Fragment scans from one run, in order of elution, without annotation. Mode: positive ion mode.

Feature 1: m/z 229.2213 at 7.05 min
**over 33%** 102.0909 118.0858 146.1175
**8 to 33%** 128.1057 147.1207 207.1700 212.1988 226.2165
**up to 8%** 100.0745 103.0947 119.0886 156.1363 184.1673 189.1609 198.1822 208.1693

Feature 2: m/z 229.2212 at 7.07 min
**over 33%** 102.0916 118.0862 146.1165 207.1691
**8 to 33%** 119.0875
**up to 8%** 100.0763 103.0934 128.1072 147.1190 184.1684 189.1602 198.1843 212.2006 226.2161

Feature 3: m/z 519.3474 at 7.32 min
**over 33%** 519.3476
**up to 8%** 190.1473

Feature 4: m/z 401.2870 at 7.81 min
**over 33%** 296.2937 401.2866
**8 to 33%** 282.2777 297.2972
**up to 8%** 239.2376 283.2823 298.3005

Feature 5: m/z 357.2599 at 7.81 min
**over 33%** 296.2909 357.2601
**8 to 33%** 297.2950
**up to 8%** 269.2480 282.2802 355.3417

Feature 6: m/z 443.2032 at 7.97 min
**over 33%** 443.2042
**8 to 33%** 142.9375 195.1203 215.1262
**up to 8%** 133.0854 199.1323 363.1461 363.2494 364.2503

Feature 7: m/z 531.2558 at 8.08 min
**over 33%** 531.2542
**8 to 33%** 411.3054 451.3071
**up to 8%** 142.9405

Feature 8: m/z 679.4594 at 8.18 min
**over 33%** 679.4601
**up to 8%** 677.3611

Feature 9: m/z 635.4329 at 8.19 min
**over 33%** 635.4336
**up to 8%** 177.1159 554.3093

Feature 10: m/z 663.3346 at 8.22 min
**over 33%** 663.3353
**up to 8%** 543.3875 544.3819 561.4025 562.4007 583.3769

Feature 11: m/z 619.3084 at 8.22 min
**over 33%** 619.3085
**8 to 33%** 499.3594
**up to 8%** 539.3483

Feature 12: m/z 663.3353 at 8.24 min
**over 33%** 663.3351
**up to 8%** 543.3859 544.3935 563.4012

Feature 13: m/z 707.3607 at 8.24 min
**over 33%** 707.3591
**up to 8%** 587.4116 606.4162 607.4244

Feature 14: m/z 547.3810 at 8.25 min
**over 33%** 547.3802
**up to 8%** 545.2859

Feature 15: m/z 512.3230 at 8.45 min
**over 33%** 512.3231
**up to 8%** 177.1092 205.0027 207.0157 209.0032 377.2123 389.2181 391.2112 431.2387 433.2431

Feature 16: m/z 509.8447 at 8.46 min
**over 33%** 207.0146 507.3268
**8 to 33%** 133.0856 144.0747 162.9908 177.1094 204.9982 265.1628 289.1655 375.1991 378.2108 389.2215 391.2186 431.2431 433.2448 508.3266

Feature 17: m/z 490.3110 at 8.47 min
**over 33%** 490.3098
**8 to 33%** 133.0877 333.1859 345.2356 451.2037
**up to 8%** 144.0745 177.1116 189.0427 371.2348 377.2164 389.2514 469.2142 487.8112 488.2991

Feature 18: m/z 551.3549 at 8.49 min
**over 33%** 551.3552
**up to 8%** 550.3228

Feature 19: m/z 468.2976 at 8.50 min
**over 33%** 468.2965
**8 to 33%** 133.0867 166.0877
**up to 8%** 144.0736 177.1086 205.0024 265.1638 289.1601 385.1802 465.2889 465.7902 466.2949

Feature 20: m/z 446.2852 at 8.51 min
**over 33%** 446.2823
**8 to 33%** 133.0839 289.1646 377.2133 443.3360 444.3358
**up to 8%** 385.2527

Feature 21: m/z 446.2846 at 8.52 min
**over 33%** 446.2833
**8 to 33%** 144.0750 333.1869 443.3317
**up to 8%** 289.1550 443.2709

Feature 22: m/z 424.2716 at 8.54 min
**over 33%** 424.2716
**8 to 33%** 324.3259 377.2174 385.1795 421.7632

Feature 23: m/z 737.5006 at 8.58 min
**over 33%** 737.4995
**up to 8%** 737.3428

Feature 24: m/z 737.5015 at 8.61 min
**over 33%** 737.5007
**up to 8%** 737.3417

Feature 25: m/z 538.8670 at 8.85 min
**over 33%** 133.0858 177.1094 221.1380 333.1839 340.3228 377.2159 413.2806

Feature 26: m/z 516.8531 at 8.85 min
**over 33%** 133.0853 144.0769 166.0883 177.1107 187.1328
**8 to 33%** 221.1394 265.1662 283.2611 289.1644 333.1904 334.1826 376.2235 377.2139 421.2367 481.2670

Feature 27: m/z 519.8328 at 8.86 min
**over 33%** 517.3701 519.8322
**8 to 33%** 133.0879 162.9888 359.2098
**up to 8%** 181.0003 360.2079 377.2086

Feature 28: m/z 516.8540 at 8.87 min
**over 33%** 133.0858 144.0754 166.0907 177.1116 187.1328 188.1035 188.1315 283.2614 333.1898 514.4410
**8 to 33%** 265.1725 377.2155 419.2207

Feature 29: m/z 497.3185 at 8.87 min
**over 33%** 497.3167
**up to 8%** 133.0861 134.0930 144.0777 166.0865 177.1099 333.1877 377.2137 378.2208 419.2257 494.3042 494.8080

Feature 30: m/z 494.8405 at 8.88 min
**over 33%** 133.0842 144.0787 177.1122 333.1842 377.2112
**8 to 33%** 124.0796 221.1379 399.2744 437.2418 443.3003 463.2509 481.2592

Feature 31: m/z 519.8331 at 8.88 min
**over 33%** 517.3691 519.8342
**8 to 33%** 133.0848 162.9900 164.9852 180.9977 375.2174
**up to 8%** 282.2778 333.1869 359.2054

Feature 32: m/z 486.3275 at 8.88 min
**over 33%** 133.0856 283.2611 333.1870 427.2083

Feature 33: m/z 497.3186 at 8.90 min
**over 33%** 497.3174
**8 to 33%** 133.0871 144.0789
**up to 8%** 166.0880 177.1127 221.1351 255.2348 289.1551 331.1692 333.1850 334.1945 377.2057 378.2214 399.2758 427.1938 494.3173 494.8136

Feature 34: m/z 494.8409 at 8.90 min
**over 33%** 133.0853 144.0750 177.1113 333.1872 375.1941 377.2139 479.2343
**8 to 33%** 283.2683 378.2074

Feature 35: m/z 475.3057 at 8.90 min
**over 33%** 473.3423 475.3042
**8 to 33%** 177.1115
**up to 8%** 133.0879 144.0771 166.0844 221.1380 277.0860 289.1660 333.1832 377.2186 457.3049 472.3020 472.7971

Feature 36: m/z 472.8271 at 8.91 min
**over 33%** 133.0860 144.0759 177.1099 289.1599 333.1862 375.1909 377.2179
**8 to 33%** 166.0887 221.1369 282.2812 287.1461 334.1986 347.1636 415.2738 443.2955

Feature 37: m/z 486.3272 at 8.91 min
**over 33%** 333.1863 427.2189

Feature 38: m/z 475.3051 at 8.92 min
**over 33%** 473.3430 475.3040
**8 to 33%** 177.1093 282.2760 333.1830
**up to 8%** 133.0886 144.0777 166.0901 199.0950 377.2114 419.2261 472.7926

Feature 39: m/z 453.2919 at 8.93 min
**over 33%** 453.2908
**8 to 33%** 133.0847 144.0759
**up to 8%** 289.1633 333.1863 377.2066 437.2321 450.2841 450.7841

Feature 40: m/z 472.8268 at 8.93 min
**over 33%** 133.0856 144.0738 155.1006 177.1126 221.1384 311.2864

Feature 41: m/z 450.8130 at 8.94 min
**over 33%** 133.0861 144.0775 166.0883 177.1090 289.1608 333.1867 437.2409
**8 to 33%** 102.0664 218.1027 251.0794 377.2154

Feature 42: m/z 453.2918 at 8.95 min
**over 33%** 453.2911
**8 to 33%** 144.0751 177.1106 289.1604 333.1866
**up to 8%** 133.0846 290.1703 419.2322 437.2291 450.2799 451.7910

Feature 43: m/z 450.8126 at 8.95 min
**over 33%** 133.0861 177.1107 251.0828 289.1591 377.2148 437.2281

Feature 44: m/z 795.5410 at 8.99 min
**over 33%** 795.5404

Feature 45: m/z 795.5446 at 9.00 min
**over 33%** 795.5418

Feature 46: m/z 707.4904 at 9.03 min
**over 33%** 707.4905

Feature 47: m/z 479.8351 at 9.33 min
**over 33%** 133.0850 144.0781 177.1114 283.1728 333.1868 377.2151 399.2706
**8 to 33%** 289.1604 311.2545 419.2195 421.2278 427.3056

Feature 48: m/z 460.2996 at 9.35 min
**over 33%** 460.2983
**8 to 33%** 133.0867 144.0749 324.3191 413.2874 457.3455
**up to 8%** 458.3526

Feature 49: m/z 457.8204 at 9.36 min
**over 33%** 133.0863 144.0785 166.0890 199.0896 289.1611 321.1192 377.2122 437.2311

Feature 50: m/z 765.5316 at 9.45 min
**over 33%** 765.5324

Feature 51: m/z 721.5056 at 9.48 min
**over 33%** 721.5064

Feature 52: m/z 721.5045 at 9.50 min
**over 33%** 721.5049
**up to 8%** 133.0849

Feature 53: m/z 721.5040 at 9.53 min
**over 33%** 721.5049

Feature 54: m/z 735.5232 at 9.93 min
**over 33%** 735.5211

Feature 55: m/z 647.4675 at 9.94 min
**over 33%** 647.4677

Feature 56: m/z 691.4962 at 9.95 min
**over 33%** 691.4965
**up to 8%** 177.1090

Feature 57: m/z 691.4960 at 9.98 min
**over 33%** 691.4957
**up to 8%** 691.0809 691.3938

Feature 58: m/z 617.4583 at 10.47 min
**over 33%** 617.4582

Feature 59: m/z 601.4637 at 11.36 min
**over 33%** 601.4623

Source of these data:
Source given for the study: Homo sapiens
Instrument: maXis
Health: no asthma
Material: child mattress dust
Data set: Mattress Dust
Keywords: asthma
